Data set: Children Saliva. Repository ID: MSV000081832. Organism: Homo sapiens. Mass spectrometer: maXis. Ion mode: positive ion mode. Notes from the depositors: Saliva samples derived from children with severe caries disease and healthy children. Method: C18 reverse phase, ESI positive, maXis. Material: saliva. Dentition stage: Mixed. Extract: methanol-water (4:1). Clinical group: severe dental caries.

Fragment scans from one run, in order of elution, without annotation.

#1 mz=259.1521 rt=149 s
126.0564 15
133.0492 15
160.0215 15
200.9432 10
204.9284 16
206.9200 16
207.9355 16
225.1130 12
234.9275 18
235.7870 2
236.1556 13
243.9894 13
259.1545 100

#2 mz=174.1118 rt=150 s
90.9025 24
106.9959 26
131.9301 27
132.0082 33
133.9251 5
133.9897 10
150.0099 15
151.0145 16
155.0115 5
156.9752 43
167.9524 34
174.1138 100

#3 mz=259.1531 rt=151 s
91.0418 89
111.9819 58
116.0140 76
154.9885 72
169.0890 88
174.0121 49
195.9638 100
196.0946 39
202.9611 63
216.9463 72
219.9320 58
234.9949 90
235.1533 82
243.0258 71
254.1136 78
257.2547 69

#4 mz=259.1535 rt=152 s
137.0985 17
169.0313 15
177.1828 17
178.9652 15
194.0715 12
214.0998 17
214.1478 11
219.9387 13
223.1690 9
235.1511 11
242.2135 18
259.1516 100

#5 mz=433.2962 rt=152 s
133.0835 26
176.9856 23
178.9923 31
180.9843 28
184.0042 15
186.0389 19
191.0512 13
210.9916 13
213.0904 4
229.9961 25
244.1622 30
247.0112 20
252.9172 18
268.0911 22
309.1485 17
316.9040 21
329.1699 22
349.2009 23
386.4250 26
389.1643 23
408.2060 14
411.0164 22
415.2521 28
418.2131 22
433.3001 100

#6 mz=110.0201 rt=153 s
77.9996 27
83.0506 22
87.0043 68
90.0086 45
99.0108 41
99.9411 6
110.0210 100

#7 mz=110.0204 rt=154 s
87.0040 9
90.9464 11
95.9495 9
99.0544 5
99.8658 6
110.0204 100

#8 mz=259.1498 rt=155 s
91.0376 3
183.1145 18
185.0805 18
196.0947 8
215.1246 22
219.9369 10
257.2473 5
259.1529 100

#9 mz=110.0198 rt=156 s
77.9978 42
87.0062 100
88.0035 41
89.8930 5
91.0025 9
108.0196 27
110.0227 88

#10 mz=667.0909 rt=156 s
83.0199 8
227.9885 13
229.9235 11
241.1133 8
249.8952 8
267.1341 6
268.9228 9
315.9533 7
326.9714 12
356.9792 9
391.9801 7
393.9585 14
411.9830 8
414.9924 7
487.9188 10
529.7784 7
555.8019 7
574.4148 10
575.0237 6
600.8207 8
611.1864 7
621.9525 7
622.0258 100
623.0115 15
624.0255 7
624.0875 11
625.4438 8
649.3643 11

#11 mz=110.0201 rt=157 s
87.0044 100
99.0113 70
110.0209 60

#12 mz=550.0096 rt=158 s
115.9573 73
116.9581 18
123.0448 18
175.9823 21
202.9601 18
229.9286 19
235.9814 18
257.9403 16
265.2016 22
268.8679 17
268.9219 21
272.9832 21
341.9292 17
345.8592 21
347.9929 20
371.1292 17
391.9698 24
526.0042 18
526.9919 100
527.4908 19
527.9943 18
537.0081 21
537.5162 17
538.5204 23
538.9700 23
539.0026 21
546.8224 15
550.0120 26

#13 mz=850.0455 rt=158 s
225.1090 4
249.8957 6
319.9352 5
337.9332 5
344.8579 4
380.9762 6
451.9571 9
452.9538 4
460.9766 6
524.9672 5
537.8381 6
544.9227 6
548.9508 5
563.9178 4
564.9758 5
626.8268 5
657.0709 4
675.9460 7
676.0107 15
754.8474 8
808.0015 100
808.8005 4
809.0048 13
809.9657 5
811.0081 4
846.7154 7
850.0479 44

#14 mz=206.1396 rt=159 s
102.0525 40
111.0774 19
114.9726 16
118.9414 21
126.9697 20
146.9312 16
169.9744 13
170.1038 22
186.9604 19
187.1157 21
188.1252 13
206.1426 100

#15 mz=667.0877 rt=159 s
245.9502 5
248.9181 5
267.9954 4
268.9317 10
291.9314 11
311.9508 7
313.1284 9
332.9919 10
348.9546 5
349.9552 5
359.1713 5
366.7859 6
430.1009 5
455.9846 6
476.0000 7
477.8464 5
515.7896 8
558.0051 5
563.3135 5
564.7540 5
568.4748 6
577.8609 7
622.0311 100
623.0359 22
623.0952 7
624.0405 5
624.9651 5
627.0126 5

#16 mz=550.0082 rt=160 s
133.9671 39
155.9795 17
252.8851 16
267.9244 14
269.1700 22
286.9658 35
299.9182 20
310.3761 8
357.0211 24
428.9910 14
434.8995 6
434.9756 4
450.1909 19
467.0703 14
468.0874 22
472.9475 13
490.5623 19
509.5243 22
517.9768 13
526.9955 100
527.2971 5
527.4882 21
527.6622 5
528.5179 19
538.5032 68
539.0046 32
539.4910 18

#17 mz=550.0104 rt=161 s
115.9580 14
175.9868 15
221.9937 16
238.9531 25
242.9511 14
247.9610 13
251.9276 18
255.9557 15
267.0073 17
288.9972 14
319.9311 18
321.9301 49
359.8596 13
403.9576 18
410.0476 14
429.0701 14
430.0024 22
435.4366 24
470.9778 27
508.9919 31
526.4982 16
526.9987 100
527.5003 30
527.9934 53
537.4997 20
538.5036 75
539.0042 33
539.4946 19

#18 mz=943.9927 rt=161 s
185.0963 12
281.8579 7
371.1587 4
423.3438 9
486.9689 8
494.0918 8
524.8420 9
544.9678 15
571.0841 7
604.2842 12
608.6454 6
613.1588 7
615.8047 11
621.3019 3
634.1454 5
693.0966 7
698.7854 11
790.3379 5
798.8783 8
814.1844 11
858.8903 4
867.1105 6
869.0626 11
871.3115 4
943.9982 100

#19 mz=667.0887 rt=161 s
184.9646 8
229.9112 13
252.9322 6
267.9423 7
269.9335 7
289.9370 8
292.9505 8
301.1658 8
331.9475 8
349.9590 7
395.8511 6
407.9972 7
442.8787 7
457.9693 8
475.9792 5
484.9094 7
517.9498 7
539.9915 12
542.1147 10
581.9673 7
621.6301 6
621.9309 6
622.0316 100
622.0871 5
623.0374 8
624.0413 7
645.1223 6
646.7707 7

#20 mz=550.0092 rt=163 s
84.9632 10
115.9582 42
133.9738 26
226.9073 9
228.9171 12
249.8753 12
255.9255 7
274.9843 9
303.8956 12
322.9288 8
342.9106 7
347.0740 7
360.9921 9
406.0792 7
440.0560 9
452.9284 9
470.9945 7
483.0046 9
488.8984 7
517.9854 11
525.9945 12
526.9945 100
527.5029 8
528.9767 9
537.9803 8
538.5012 14
548.3864 11
550.0046 15

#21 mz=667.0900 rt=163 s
225.9359 8
254.9269 9
289.9416 7
364.1667 6
393.9647 10
411.9857 6
416.2644 5
419.9072 7
428.0658 5
433.9763 8
437.7786 7
477.9642 7
490.8853 7
519.9171 6
526.1279 6
537.1027 5
538.0083 7
540.0037 15
549.0723 5
577.0941 7
607.1686 5
622.0328 100
622.0854 15
623.0396 30
623.0977 7
642.5672 10
646.0814 8
647.8311 9

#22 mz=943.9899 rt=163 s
323.1434 13
382.8193 11
399.7940 12
412.8774 8
500.9886 19
600.6691 13
627.9760 15
655.8856 13
753.2949 15
774.0355 12
777.7859 17
812.9185 14
944.0026 100

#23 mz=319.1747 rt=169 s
101.0583 14
134.9716 16
163.0722 94
164.0758 17
172.9577 13
181.0857 40
182.0923 12
185.1266 24
191.9403 23
195.1024 29
225.1085 100
237.0594 8
281.0127 20
284.1392 19
287.1383 17
294.0205 8
296.1577 13

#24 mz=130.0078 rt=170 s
84.9599 21
88.9828 21
109.0251 29
110.0219 40
113.0627 19
124.9985 20
130.0078 100

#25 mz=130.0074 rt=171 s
78.9979 18
88.9810 8
113.0595 16
113.9811 21
130.0092 100

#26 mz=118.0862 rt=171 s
106.9924 8
118.0860 100

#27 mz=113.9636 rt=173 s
93.0035 23
113.9637 100

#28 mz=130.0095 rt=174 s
85.0658 77
86.0154 15
99.0122 100

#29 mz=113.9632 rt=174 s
90.9477 18
113.9628 100

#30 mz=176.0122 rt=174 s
88.9842 14
116.9760 65
129.9848 45
140.1063 37
151.9385 100
163.0435 15
174.1281 28
176.0115 56

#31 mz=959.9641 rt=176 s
389.9932 20
433.8692 28
479.5874 30
499.0213 15
538.9267 11
544.0740 6
581.6872 4
594.0173 15
601.7082 20
651.8052 16
658.0359 16
673.8925 12
680.8935 24
689.7966 24
718.5010 38
754.1617 20
768.9882 20
789.9679 14
809.2264 15
877.6457 16
902.0248 20
903.8800 30
921.9972 16
957.9788 23
958.0443 17
959.9750 100

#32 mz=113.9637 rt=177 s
113.0678 23
113.0968 14
113.9465 14
113.9636 86
114.0555 17
114.0898 100

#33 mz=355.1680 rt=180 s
114.9249 9
183.2101 12
185.0551 16
186.1482 9
189.9750 10
197.2228 10
217.0794 5
247.0535 11
249.1067 9
249.1778 6
249.9974 14
250.1056 8
250.8793 6
279.0067 10
292.1173 9
293.0946 7
293.1370 80
294.1352 9
297.9155 8
310.2029 6
325.1578 38
337.9329 11
355.1730 100

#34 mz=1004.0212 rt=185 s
453.7310 18
455.9117 22
503.2137 16
578.8917 17
713.0130 21
736.9583 7
746.5974 13
751.1032 17
800.2904 12
800.4786 21
810.8383 12
827.8494 29
837.5222 13
844.5607 15
877.0869 6
943.9962 100
944.0754 16
945.0029 31

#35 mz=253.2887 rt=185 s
85.0938 89
153.1262 15
170.9586 92
212.9440 100
219.2102 63
231.9149 36
234.9562 92

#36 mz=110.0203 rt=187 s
77.9976 88
82.9943 35
87.0023 65
90.0077 30
99.0121 23
99.9263 7
110.0219 100

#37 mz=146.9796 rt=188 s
123.9657 24
124.0150 24
130.0084 100
130.1613 6
146.9776 27

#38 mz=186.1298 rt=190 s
100.0689 20
101.9648 17
115.9658 19
117.9354 11
128.9475 13
130.9574 13
141.0006 20
142.0934 13
142.9927 13
145.1031 73
145.9296 29
145.9543 20
146.9627 15
161.9703 11
163.1148 100
163.9482 23
164.1160 12
164.9406 17
167.1120 12
168.1027 32
177.9768 16
181.1200 19
181.9472 60

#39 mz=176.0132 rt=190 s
92.8982 18
151.9500 21
158.0046 100
158.1170 21
158.9556 24
176.0110 19

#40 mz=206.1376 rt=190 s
76.0747 14
86.0589 12
97.0648 13
158.9111 8
171.0987 12
184.9704 9
186.9664 9
186.9828 10
188.1246 14
188.1350 17
196.9770 13
206.1408 100

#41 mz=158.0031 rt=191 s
96.9686 11
99.0626 10
106.9917 76
114.0890 20
114.9090 7
116.9773 68
117.9382 18
117.9790 13
125.0088 18
140.9806 15
141.9577 28
143.0126 19
148.0165 39
158.0022 100

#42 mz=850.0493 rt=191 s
193.9980 6
227.9263 8
236.9708 9
268.9464 9
326.7685 8
367.1620 7
374.8047 7
414.3686 10
451.9598 13
480.0047 9
504.7794 8
523.9708 11
543.9949 9
563.9603 11
607.9159 6
622.9799 11
644.8951 6
675.2106 6
675.9822 19
676.9730 6
677.8857 8
687.7681 8
712.8317 9
766.9476 6
808.0005 100
808.7993 9
808.9980 37
850.0522 42

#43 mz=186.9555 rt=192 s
124.9637 12
127.0918 18
128.9326 11
128.9512 24
130.1173 27
141.1307 10
143.9611 11
145.0983 47
145.9320 27
159.1179 13
163.1143 100
163.1959 4
163.9106 14
163.9406 43
164.1218 33
171.1061 11
180.9844 11
186.9590 13

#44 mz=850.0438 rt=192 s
227.1575 4
245.9351 5
267.0220 5
317.9418 5
329.9853 5
337.1481 5
372.8754 5
409.9334 5
411.9385 5
431.9346 5
452.9368 9
475.9382 5
523.9636 5
543.9485 9
655.9807 15
675.9728 10
685.4704 7
694.9797 6
808.0080 100
808.9629 4
809.0039 16
809.0732 5
811.0214 4
850.0425 35

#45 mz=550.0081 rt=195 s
115.9583 42
162.9133 35
166.9456 23
220.9665 19
226.9113 31
233.0696 30
247.9308 22
262.8604 25
293.3347 42
319.9383 20
320.9413 27
321.9258 30
322.9338 27
361.9422 38
390.9073 28
408.8697 22
432.2281 39
488.1683 25
508.9790 69
517.9738 24
526.9976 100
527.4896 82
528.0012 46
528.4933 54
538.5108 38
545.9426 27
547.3374 27
550.0058 51

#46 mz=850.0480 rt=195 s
175.9888 8
227.9328 5
236.0136 5
297.0368 4
319.9275 5
348.9767 5
350.9563 4
451.9432 14
503.0038 4
543.9716 9
544.9633 5
563.9752 9
565.9696 4
583.9659 7
668.5245 5
675.9023 5
675.9868 18
687.0197 4
693.9999 4
696.0558 4
764.7322 4
807.8909 6
808.0000 100
808.1665 9
808.2643 4
809.0104 27
809.9808 5
850.0465 37

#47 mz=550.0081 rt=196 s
95.0073 10
115.9636 9
133.9702 12
134.9786 9
171.0771 12
187.9423 10
213.1918 12
231.1319 10
238.1207 15
247.9347 15
257.9150 11
264.9739 10
299.2788 16
311.8756 9
321.9310 11
327.8927 11
340.0777 11
413.9287 9
422.8501 11
446.9137 9
465.4596 14
526.0027 12
526.9922 100
527.4898 24
527.9824 10
538.5006 13
539.0065 13
545.9578 10

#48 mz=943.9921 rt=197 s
363.3041 5
485.0529 5
609.1371 5
623.9161 16
700.0151 11
737.6973 5
753.8716 8
783.9045 21
832.6368 12
854.6082 17
857.8060 7
908.5788 9
943.9811 100

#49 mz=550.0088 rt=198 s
133.9679 8
166.9400 11
175.0752 8
175.9825 8
184.9941 12
188.1271 8
248.9146 8
320.9184 11
321.8640 8
321.9295 9
341.9291 8
359.9549 8
443.6920 8
459.4865 9
468.8346 8
470.9830 8
471.9616 8
499.8192 12
508.9917 8
509.9676 10
525.9960 11
526.4938 8
526.9960 100
527.4982 36
528.4916 11
536.9832 9
538.4830 24
539.0021 9

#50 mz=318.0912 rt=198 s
119.0824 21
121.0988 20
123.0421 19
163.0700 23
167.0191 36
170.9481 10
192.9719 24
196.9391 16
216.0497 100
216.1063 29
217.0484 6
226.0554 37
227.0652 26
240.8951 18
245.1524 18
245.9258 13
246.0578 49
247.0604 23
248.0778 16
254.1087 7
256.9355 17
257.1339 14
258.0627 43
259.0692 25
264.0605 23
289.0559 19
316.1757 18
318.0922 29

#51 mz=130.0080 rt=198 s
88.9796 77
102.0088 37
110.9546 43
111.9706 25
113.0590 38
113.0731 38
114.9693 33
120.0253 100
130.0072 73
